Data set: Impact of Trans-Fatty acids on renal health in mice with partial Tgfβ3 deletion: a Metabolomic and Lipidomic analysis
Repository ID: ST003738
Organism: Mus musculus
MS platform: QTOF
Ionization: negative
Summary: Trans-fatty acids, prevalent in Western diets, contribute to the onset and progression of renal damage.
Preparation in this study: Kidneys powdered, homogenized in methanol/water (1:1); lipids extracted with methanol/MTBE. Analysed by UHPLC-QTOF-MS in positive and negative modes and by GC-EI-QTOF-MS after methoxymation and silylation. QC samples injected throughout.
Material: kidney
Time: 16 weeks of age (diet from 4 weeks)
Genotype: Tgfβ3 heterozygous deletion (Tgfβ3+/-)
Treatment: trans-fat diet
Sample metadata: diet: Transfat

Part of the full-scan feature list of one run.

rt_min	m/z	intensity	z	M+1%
14.35	986.465	9.0e2	-	-
14.37	672.496	1.7e3	1	51
14.40	877.498	1.3e3	-	-
14.40	74.991	1.1e3	-	-
14.42	970.497	1.0e3	-	-
14.42	255.232	8.8e2	-	-
14.43	865.451	1.1e3	-	-
14.43	909.523	9.3e2	1	91
14.45	876.497	2.3e3	-	-
14.45	902.507	1.9e3	-	-
14.45	945.564	1.7e3	1	40
14.45	878.506	1.6e3	1	56
14.45	885.450	1.4e3	-	-
14.45	870.479	9.7e2	1	81
14.45	928.561	9.5e2	-	-
14.45	226.025	9.0e2	-	-
14.47	886.452	1.3e3	-	-
14.47	946.491	1.2e3	1	67
14.47	898.557	8.6e2	-	-
14.48	864.501	1.3e3	-	-
14.48	1046.427	1.1e3	-	-
14.48	849.499	1.0e3	-	-
14.48	1045.422	8.7e2	-	-
14.48	977.506	8.4e2	-	-
14.50	915.537	2.6e3	-	-
14.50	1105.462	8.6e2	-	-
14.50	923.498	8.4e2	-	-
14.52	978.440	2.4e3	-	-
14.52	944.561	2.2e3	-	-
14.52	977.435	2.0e3	-	-
14.52	926.498	1.6e3	1	80
14.52	850.493	1.3e3	1	57
14.52	896.477	1.2e3	-	-
14.52	952.465	1.0e3	-	-
14.53	862.498	2.6e3	1	45
14.53	1023.438	9.9e2	-	-
14.53	831.528	9.8e2	-	-
14.53	281.248	9.5e2	-	-
14.53	97.932	9.2e2	-	-
14.55	955.508	2.2e3	-	-
14.55	782.567	1.4e3	-	-
14.55	914.455	1.1e3	-	-
14.55	951.457	1.0e3	-	-
14.55	822.482	1.0e3	1	59
14.57	864.448	1.8e3	-	-
14.57	303.233	1.7e3	-	-
14.57	886.535	1.6e3	-	-
14.57	899.507	1.1e3	-	-
14.58	962.468	2.2e3	1	55
14.58	969.489	2.0e3	-	-
14.58	979.445	1.1e3	-	-
14.58	913.521	9.8e2	-	-
14.58	166.041	8.4e2	-	-
14.60	941.477	1.1e3	-	-
14.60	1030.455	1.1e3	-	-
14.60	986.676	9.0e2	-	-
14.62	769.538	1.7e3	-	-
14.62	1036.471	1.3e3	1	97
14.62	915.592	9.3e2	-	-
14.63	968.485	3.1e3	-	-
14.65	1014.041	1.1e3	-	-
14.67	991.036	2.2e3	2	112
14.67	146.957	8.9e2	-	-
14.68	965.549	1.3e3	-	-
14.68	951.477	1.0e3	-	-
14.68	242.985	9.5e2	-	-
14.68	1024.440	8.6e2	-	-
14.70	992.039	1.3e3	-	-
14.70	858.518	1.0e3	-	-
14.70	1044.490	8.4e2	-	-
14.72	891.439	1.2e3	-	-
14.72	243.888	9.0e2	-	-
14.73	882.486	2.2e3	-	-
14.73	922.563	1.7e3	-	-
14.73	892.444	1.4e3	1	51
14.73	818.548	1.3e3	-	-
14.73	1029.520	1.2e3	-	-
14.73	108.989	9.0e2	-	-
14.75	758.499	1.8e3	1	56
14.75	958.527	1.0e3	-	-
14.75	728.522	1.0e3	-	-
14.77	964.549	2.6e3	-	-
14.77	988.547	2.5e3	-	-
14.77	804.479	1.2e3	1	48
14.77	252.996	9.3e2	-	-
14.77	255.010	8.9e2	-	-
14.78	983.526	1.4e3	-	-
14.78	864.574	1.2e3	-	-
14.78	1005.525	1.2e3	-	-
14.78	1056.534	1.1e3	1	63
14.78	950.480	9.5e2	-	-
14.78	998.497	9.0e2	-	-
14.78	248.966	8.7e2	-	-
14.80	1032.535	1.3e3	1	49
14.80	880.540	1.0e3	-	-
14.80	181.927	9.5e2	-	-
14.80	304.914	9.3e2	-	-
14.80	902.585	8.9e2	-	-
14.80	759.560	8.5e2	-	-
14.82	793.554	1.3e3	-	-
14.82	842.547	1.2e3	-	-
14.83	989.550	1.7e3	1	43
14.83	160.893	1.0e3	-	-
14.83	166.865	9.0e2	-	-
14.85	859.571	1.0e3	-	-
14.85	853.476	9.5e2	-	-
14.85	1027.534	9.3e2	-	-
14.87	1004.046	1.1e3	2	109
14.88	816.573	2.1e3	1	59
14.88	926.482	1.7e3	-	-
14.88	852.486	1.2e3	-	-
14.88	820.503	1.1e3	-	-
14.90	840.581	2.5e3	-	-
14.90	867.437	1.7e3	-	-
14.90	152.979	1.1e3	-	-
14.92	868.442	1.9e3	1	44
14.92	68.996	9.1e2	-	-
14.92	920.470	8.9e2	-	-
14.97	893.551	1.0e3	-	-
14.97	787.566	8.6e2	-	-
14.98	966.538	1.9e3	-	-
14.98	110.982	1.7e3	-	-
15.00	1013.529	2.1e3	-	-
15.00	841.579	1.2e3	-	-
15.02	982.521	2.8e3	-	-
15.02	829.095	1.4e3	-	-
15.02	795.544	1.4e3	-	-
15.02	376.928	1.1e3	-	-
15.02	950.556	9.3e2	1	73
15.03	911.555	3.1e3	-	-
15.03	834.519	2.5e3	-	-
15.03	1035.524	1.1e3	-	-
15.03	942.551	1.1e3	-	-
15.03	533.021	1.0e3	-	-
15.03	984.517	1.0e3	-	-
15.03	968.103	9.3e2	-	-
15.05	700.523	2.3e3	-	-
15.05	1014.530	1.7e3	1	46
15.05	1050.506	1.4e3	1	55
15.05	924.522	8.9e2	-	-
15.07	1040.540	1.8e3	1	71
15.07	241.058	1.7e3	-	-
15.07	935.530	1.0e3	-	-
15.08	981.522	1.9e3	-	-
15.08	1009.540	1.4e3	1	50
15.08	977.524	1.3e3	-	-
15.10	796.538	1.4e3	1	59
15.10	777.604	9.7e2	-	-
15.10	1095.494	9.1e2	-	-
15.10	769.540	8.6e2	-	-
15.12	923.630	1.8e3	1	54
15.12	967.540	1.7e3	-	-
15.12	225.007	1.5e3	-	-
15.12	912.549	1.0e3	-	-
15.12	176.950	9.0e2	-	-
15.13	794.549	2.0e3	-	-
15.13	1008.535	1.5e3	-	-
15.13	950.504	1.3e3	-	-
15.13	786.520	1.0e3	-	-
15.13	882.606	9.7e2	-	-
15.13	1018.496	8.7e2	1	71
15.13	978.519	8.6e2	-	-
15.15	802.612	2.8e3	-	-
15.15	1002.517	1.1e3	1	65
15.17	934.528	1.6e3	-	-
15.17	857.558	9.8e2	-	-
15.18	889.554	1.9e3	-	-
15.20	1021.521	2.6e3	1	64
15.20	874.568	2.4e3	-	-
15.20	984.465	1.2e3	-	-
15.20	1015.511	1.0e3	-	-
15.20	159.982	1.0e3	-	-
15.22	830.496	3.2e3	-	-
15.22	951.509	1.1e3	-	-
15.22	1030.479	8.8e2	-	-
15.23	834.524	2.3e3	-	-
15.25	610.542	3.0e3	1	49
15.25	1053.455	8.9e2	-	-
15.25	1038.465	8.4e2	-	-
15.27	985.463	1.7e3	-	-
15.27	1004.045	1.5e3	2	141
15.27	1140.759	1.2e3	-	-
15.27	1089.505	1.0e3	1	76
15.27	327.234	9.5e2	-	-
15.27	806.985	9.4e2	-	-
15.28	831.498	1.7e3	-	-
15.28	835.554	1.4e3	-	-
15.28	499.969	1.1e3	-	-
15.28	920.463	1.0e3	-	-
15.28	1044.481	1.0e3	-	-
15.28	1038.475	9.3e2	-	-
15.30	872.457	1.2e3	-	-
15.30	1027.530	1.1e3	-	-
15.30	1016.508	9.1e2	1	83
15.32	917.451	2.5e3	-	-
15.32	902.490	1.8e3	1	72
15.32	884.587	9.7e2	-	-
15.33	834.562	2.8e3	-	-
15.33	976.492	2.0e3	1	69
15.33	986.458	1.4e3	-	-
15.33	870.500	1.1e3	-	-
15.33	198.966	8.9e2	-	-
15.33	352.857	8.5e2	-	-
15.35	751.459	1.1e3	-	-
15.37	918.457	2.7e3	1	49
15.37	970.480	1.2e3	-	-
15.38	928.564	1.4e3	-	-
15.40	785.515	2.3e3	-	-
15.40	1150.746	1.1e3	1	75
15.42	935.471	1.3e3	-	-
15.43	674.512	1.6e3	1	46
15.45	735.538	1.3e3	-	-
15.45	994.498	1.0e3	1	85
15.47	926.512	2.4e3	1	53
15.47	936.472	1.3e3	1	56
15.47	1030.703	1.0e3	1	71
15.47	988.476	8.7e2	-	-
15.48	952.495	2.0e3	-	-
15.48	893.454	2.0e3	-	-
15.48	1004.455	8.9e2	-	-
15.50	894.459	2.2e3	1	41
15.50	998.566	1.4e3	1	64
15.50	935.461	1.4e3	-	-
15.50	946.493	1.1e3	-	-
15.50	948.561	1.1e3	-	-
15.50	962.450	9.6e2	-	-
15.52	961.447	9.1e2	-	-
15.52	992.544	8.5e2	-	-
15.53	878.511	3.0e3	1	46
15.55	887.469	1.3e3	-	-
15.55	892.474	1.0e3	-	-
15.55	1014.058	9.3e2	-	-
15.57	888.470	1.4e3	1	57
15.57	1026.458	9.6e2	-	-
15.57	872.494	9.2e2	-	-
15.60	898.489	1.8e3	1	43
15.60	916.466	1.7e3	-	-
15.60	1032.472	1.4e3	-	-
15.60	920.481	1.3e3	1	59
15.60	874.516	8.4e2	-	-
15.62	880.520	1.8e3	1	69
15.62	303.233	1.8e3	-	-
15.62	953.474	1.8e3	1	84
15.62	943.488	1.1e3	1	71
15.62	1093.441	1.0e3	-	-
15.62	283.264	9.8e2	-	-
15.63	866.464	2.6e3	1	59
15.63	1088.923	1.6e3	-	-
15.63	948.508	1.6e3	1	66
15.63	851.515	1.5e3	1	64
15.63	1048.442	1.4e3	1	58
15.65	964.484	2.9e3	-	-
15.65	929.512	1.5e3	1	70
15.65	865.514	1.3e3	-	-
15.65	1025.453	1.2e3	-	-
15.65	974.934	8.6e2	-	-
15.67	988.693	3.0e3	1	59
15.67	864.513	2.9e3	1	53
15.67	979.450	2.7e3	-	-
15.67	299.027	1.9e3	-	-
15.67	373.045	1.5e3	-	-
15.67	928.515	1.5e3	-	-
15.67	831.950	1.3e3	-	-
15.67	925.510	1.0e3	-	-
15.67	1033.473	9.4e2	-	-
15.67	955.474	9.0e2	-	-
15.67	892.483	8.4e2	-	-
15.68	914.537	2.2e3	1	56
15.68	824.498	1.5e3	1	47
15.68	1038.486	1.5e3	1	65
15.70	770.562	2.8e3	-	-
15.70	313.078	2.2e3	-	-
15.70	297.047	2.0e3	-	-
15.70	965.487	1.7e3	1	64
15.70	226.026	1.1e3	-	-
15.72	946.577	2.6e3	1	64
15.72	915.474	1.1e3	-	-
15.73	150.010	1.2e3	-	-
15.73	1047.437	1.1e3	-	-
15.75	736.531	2.6e3	-	-
15.75	950.515	9.8e2	-	-
15.77	821.560	1.1e3	-	-
15.77	727.458	1.0e3	-	-
15.77	447.064	8.7e2	-	-
15.77	746.384	8.5e2	-	-
15.78	771.568	1.3e3	-	-
15.80	737.533	1.3e3	-	-
15.80	68.996	8.7e2	-	-
15.82	828.627	1.7e3	-	-
15.82	761.576	1.6e3	-	-
15.82	818.526	1.1e3	-	-
15.83	984.540	1.1e3	-	-
15.83	198.966	9.1e2	-	-
15.85	990.565	3.0e3	-	-
15.85	822.559	8.6e2	-	-
15.85	866.595	8.4e2	-	-
15.87	1007.539	1.3e3	-	-
15.88	827.629	2.7e3	-	-
15.88	815.600	2.4e3	1	41
15.88	751.474	1.0e3	-	-
15.88	960.545	1.0e3	-	-
15.88	976.516	9.7e2	-	-
15.88	972.549	8.7e2	-	-
15.90	636.557	2.1e3	1	51
15.90	991.567	1.6e3	-	-
15.90	806.426	1.1e3	-	-
15.90	902.597	9.4e2	-	-
15.90	845.563	8.4e2	-	-
15.92	1031.535	1.5e3	-	-
15.92	1035.553	1.1e3	-	-
15.92	294.182	8.8e2	-	-
15.93	795.568	1.3e3	-	-
15.93	1059.556	9.4e2	-	-
15.95	809.609	1.9e3	-	-
15.95	820.564	1.3e3	-	-
15.97	979.129	1.6e3	-	-
15.97	847.570	9.8e2	-	-
15.97	992.562	9.5e2	-	-
15.97	381.232	8.8e2	-	-
15.97	858.601	8.7e2	-	-
15.98	955.548	1.7e3	-	-
15.98	1058.550	1.2e3	-	-
15.98	1028.532	9.2e2	-	-
15.98	92.025	8.5e2	-	-
16.00	962.142	1.3e3	-	-
16.00	882.569	1.1e3	-	-
16.00	248.965	1.1e3	-	-
16.02	711.540	9.7e2	-	-
16.03	968.558	1.2e3	1	45
16.03	735.539	9.9e2	-	-
16.03	158.892	8.9e2	-	-
16.05	755.077	1.1e3	-	-
16.05	851.577	1.1e3	-	-
16.05	956.547	9.8e2	-	-
16.05	798.537	9.6e2	-	-
16.05	963.143	8.8e2	1	96
16.07	977.132	3.0e3	1	84
16.07	829.095	1.2e3	1	84
16.07	896.600	1.1e3	-	-
16.07	221.025	9.6e2	-	-
16.07	797.533	9.4e2	-	-
16.08	882.588	1.1e3	-	-
16.10	818.587	1.5e3	-	-
16.10	980.128	9.8e2	-	-
16.10	930.645	9.2e2	-	-
16.12	97.932	9.0e2	-	-
16.13	166.866	9.1e2	-	-
16.15	856.511	1.6e3	1	67
16.15	718.539	1.6e3	-	-
16.15	703.544	1.4e3	-	-
16.15	255.233	9.4e2	-	-
16.15	128.932	9.3e2	-	-
16.17	1036.470	9.9e2	-	-
16.18	850.577	1.5e3	-	-
16.18	819.534	1.1e3	-	-
16.20	1005.053	3.1e3	2	112
16.20	819.591	9.9e2	-	-
16.20	908.587	9.4e2	-	-
16.22	754.477	2.1e3	-	-
16.22	1028.057	1.4e3	2	135
16.22	74.991	9.6e2	-	-
16.22	132.867	8.9e2	-	-
16.23	739.496	1.3e3	1	57
16.23	969.490	9.9e2	-	-
16.23	956.455	9.2e2	-	-
16.23	806.426	9.2e2	-	-
16.23	295.992	8.9e2	-	-
16.25	974.567	1.6e3	1	53
16.25	248.962	1.4e3	-	-
16.25	121.029	9.7e2	-	-
16.27	782.426	3.2e3	1	52
16.27	762.369	2.7e3	1	38
16.27	777.474	1.4e3	-	-
16.27	758.419	1.3e3	-	-
16.27	796.398	1.3e3	1	58
16.27	769.450	9.6e2	-	-
16.27	181.926	9.0e2	-	-
16.28	907.585	2.4e3	-	-
16.28	270.971	1.9e3	-	-
16.28	725.479	1.1e3	-	-
16.30	1152.761	2.7e3	1	72
16.30	968.485	1.7e3	-	-
16.32	727.475	2.5e3	1	49
16.32	248.966	1.3e3	-	-
16.32	1106.757	9.9e2	-	-
16.35	768.447	1.4e3	-	-
16.35	1023.438	1.2e3	-	-
16.37	826.639	1.8e3	-	-
16.37	110.979	1.2e3	-	-
16.37	225.007	1.1e3	-	-
16.37	964.138	8.7e2	-	-
16.37	883.620	8.4e2	-	-
16.38	1042.670	2.0e3	1	55
16.38	850.563	1.3e3	-	-
16.38	904.576	1.1e3	-	-
16.40	853.645	2.1e3	-	-
16.40	955.451	1.6e3	-	-
16.40	904.504	1.6e3	1	63
16.40	910.453	1.4e3	-	-
16.40	806.985	8.8e2	-	-
